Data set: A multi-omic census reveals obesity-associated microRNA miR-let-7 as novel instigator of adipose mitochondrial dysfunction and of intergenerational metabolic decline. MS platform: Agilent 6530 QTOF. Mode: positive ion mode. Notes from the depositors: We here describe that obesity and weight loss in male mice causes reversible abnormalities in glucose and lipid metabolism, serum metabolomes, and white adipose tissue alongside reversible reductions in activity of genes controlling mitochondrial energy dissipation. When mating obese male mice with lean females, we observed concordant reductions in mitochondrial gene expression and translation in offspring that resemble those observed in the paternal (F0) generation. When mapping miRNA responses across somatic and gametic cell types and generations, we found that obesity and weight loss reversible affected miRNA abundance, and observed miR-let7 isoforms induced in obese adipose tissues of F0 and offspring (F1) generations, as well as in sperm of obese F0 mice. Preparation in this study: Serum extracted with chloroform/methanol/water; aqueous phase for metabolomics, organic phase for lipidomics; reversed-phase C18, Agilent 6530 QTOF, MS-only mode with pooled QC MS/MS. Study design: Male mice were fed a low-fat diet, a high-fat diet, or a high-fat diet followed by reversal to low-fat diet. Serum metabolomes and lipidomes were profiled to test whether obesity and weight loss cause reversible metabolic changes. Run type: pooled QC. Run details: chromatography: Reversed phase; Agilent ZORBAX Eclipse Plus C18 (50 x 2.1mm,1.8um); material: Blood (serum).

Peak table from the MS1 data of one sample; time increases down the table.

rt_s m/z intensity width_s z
566 217.104 1.5e3 12 -
567 122.091 9.8e2 3 -
567 722.503 8.4e2 10 -
567 426.308 6.7e2 4 -
567 1013.671 1.2e3 13 1
567 943.989 1.2e3 17 -
567 915.411 1.0e3 5 -
567 147.073 9.8e2 2 -
568 306.896 9.6e2 6 -
568 140.070 6.9e2 6 -
568 455.310 1.4e3 7 -
568 352.343 1.0e3 4 -
568 145.167 8.5e2 3 -
568 238.907 7.1e2 5 -
569 100.183 9.0e2 9 -
569 114.066 9.8e2 5 -
569 280.149 1.4e3 2 -
570 86.950 6.8e2 3 -
570 143.031 2.2e3 29 -
570 84.947 7.5e2 2 -
571 92.006 1.6e3 8 -
571 139.986 1.3e3 7 -
571 211.949 8.6e2 5 -
571 87.937 7.7e2 9 -
571 69.994 4.2e3 9 -
571 187.130 8.9e2 4 -
571 114.955 8.6e2 8 -
571 284.909 6.9e2 3 -
571 279.151 2.5e3 6 2
571 190.980 1.3e3 6 -
571 182.966 1.2e3 5 -
571 521.241 1.2e3 8 -
571 443.313 1.1e3 3 -
571 102.960 9.7e2 3 -
571 195.125 8.6e2 6 -
571 523.243 7.3e2 6 -
571 397.238 7.0e2 7 -
572 142.991 4.2e3 5 -
572 91.008 2.8e3 9 -
572 85.941 2.0e3 6 -
572 139.988 1.2e3 6 -
572 100.185 9.3e2 8 -
572 100.959 3.8e3 8 -
572 124.964 3.3e3 8 -
572 111.020 3.2e3 8 -
572 92.504 2.3e3 7 -
572 70.992 2.0e3 5 -
572 147.952 1.8e3 6 -
572 112.016 1.7e3 6 -
572 64.082 9.1e2 7 -
572 138.981 8.6e2 5 -
572 261.131 7.8e2 6 -
572 93.504 7.6e2 4 -
572 112.019 1.8e3 3 -
572 126.963 1.5e3 5 -
572 111.523 6.9e2 3 -
573 145.111 9.5e2 2 -
573 106.048 8.1e2 6 -
573 173.081 8.0e2 3 -
573 250.863 1.3e3 4 -
573 293.886 3.0e3 5 1
573 257.943 9.9e2 4 -
573 397.241 7.3e2 4 -
574 291.890 3.9e3 6 -
574 60.045 1.8e3 13 -
574 252.857 1.1e3 4 -
574 503.267 1.1e3 6 -
574 173.077 8.3e2 8 -
574 128.017 7.9e2 6 -
574 151.035 2.7e3 7 -
574 187.981 2.0e3 3 -
574 275.915 1.3e3 3 -
574 332.917 1.1e3 4 -
574 352.339 9.9e2 7 -
574 114.068 9.8e2 3 -
574 274.913 8.2e2 2 -
574 121.140 1.0e3 6 -
574 169.046 8.1e2 5 -
574 421.849 7.4e2 5 -
574 485.184 6.8e2 2 -
575 273.917 3.3e3 5 -
575 223.989 3.0e3 12 -
575 232.891 2.0e3 5 -
575 270.164 7.4e2 5 -
575 152.036 8.2e2 4 -
575 82.022 8.0e2 5 -
576 255.942 1.8e3 4 -
576 147.979 1.2e3 4 -
576 419.843 9.6e2 3 -
576 239.969 7.6e2 3 -
576 110.010 2.9e3 9 -
576 255.945 1.4e3 3 -
576 289.891 2.5e3 3 -
576 214.918 1.7e3 4 -
576 126.986 1.2e3 3 -
576 152.949 9.1e2 6 -
576 138.981 8.9e2 2 -
576 419.849 7.5e2 4 -
577 140.962 2.9e3 8 -
577 100.957 1.6e3 2 -
577 147.112 6.7e2 2 -
577 89.008 1.3e3 10 -
577 248.862 1.0e3 4 -
577 153.959 8.1e2 5 -
577 178.993 7.3e2 3 -
577 168.018 7.2e2 4 -
577 230.890 2.5e3 7 -
578 195.994 2.2e3 18 -
578 181.988 1.6e3 10 -
578 133.972 1.1e3 3 -
578 153.953 1.1e3 2 -
579 61.008 4.0e3 6 -
579 133.974 1.8e3 5 -
580 87.511 7.5e2 5 -
580 376.821 7.3e2 7 -
580 121.141 1.0e3 4 -
580 114.069 9.6e2 5 -
580 151.950 7.9e2 9 -
581 286.892 9.9e2 5 -
581 417.848 7.7e2 5 -
581 457.273 1.1e3 3 -
581 297.881 7.0e2 5 -
581 246.863 3.8e3 8 -
581 142.962 3.4e3 14 -
581 145.976 1.1e3 2 -
581 247.946 6.8e2 2 -
582 244.868 6.9e2 2 -
582 328.916 1.9e3 7 -
582 318.792 8.2e2 6 -
583 90.008 3.0e3 16 -
583 149.952 1.3e3 9 -
583 100.934 1.3e3 5 -
583 259.895 8.5e2 2 -
583 178.988 7.6e2 2 -
583 139.964 4.0e3 15 -
583 68.994 2.9e3 18 -
583 180.990 2.3e3 16 -
583 159.968 1.9e3 8 -
583 363.790 7.3e2 5 -
583 285.896 1.6e3 8 -
583 288.895 1.4e3 6 -
583 304.894 1.2e3 8 -
583 55.935 1.1e3 7 -
583 145.972 9.3e2 2 -
584 121.140 1.3e3 4 -
584 56.943 1.6e3 8 -
584 200.996 1.3e3 6 -
584 286.897 7.1e2 3 -
584 183.093 1.6e3 7 -
584 89.584 1.3e3 20 -
585 258.887 1.5e3 7 -
585 200.993 8.5e2 2 -
585 114.065 1.0e3 3 -
585 156.968 9.4e2 3 -
586 110.015 1.8e3 12 -
586 277.861 2.3e3 3 -
586 318.887 1.8e3 4 -
586 170.962 1.0e3 4 -
586 69.495 7.2e2 8 -
586 90.904 1.4e3 2 -
586 308.857 1.4e3 1 -
586 310.857 1.1e3 1 -
586 294.866 1.1e3 3 -
586 129.933 8.1e2 2 -
586 121.170 8.0e2 10 -
586 118.909 7.7e2 3 -
587 279.857 7.8e2 4 -
587 320.886 6.9e2 3 -
587 924.010 8.7e2 9 -
587 100.156 8.2e2 8 -
587 178.989 7.0e2 11 -
588 299.912 1.1e3 3 -
588 127.458 1.0e3 9 -
588 201.976 7.6e2 4 -
588 241.883 2.1e3 4 -
588 282.911 1.4e3 5 1
588 201.981 1.2e3 3 -
588 200.990 9.1e2 2 -
588 277.863 9.1e2 3 -
588 285.897 1.0e3 6 -
589 259.893 8.0e2 8 -
589 183.094 1.3e3 3 -
589 92.504 8.8e2 3 -
590 142.052 2.2e3 5 -
590 69.994 8.0e2 9 -
590 108.961 2.4e3 16 -
590 113.963 1.9e3 20 -
590 230.887 1.2e3 4 -
590 190.973 7.1e2 4 -
591 151.033 1.0e3 4 -
591 140.992 9.4e2 5 -
591 95.971 7.6e2 6 -
592 156.968 9.0e2 3 -
592 156.964 9.5e2 3 -
592 288.893 8.7e2 4 -
592 95.953 7.6e2 3 -
593 117.934 9.0e2 9 -
593 924.008 7.7e2 8 -
593 271.916 1.4e3 5 -
594 199.984 1.6e3 5 -
594 159.968 1.6e3 6 -
595 121.139 1.7e3 10 -
595 100.933 1.0e3 5 -
598 105.958 9.4e2 3 -
600 186.965 1.3e3 3 -
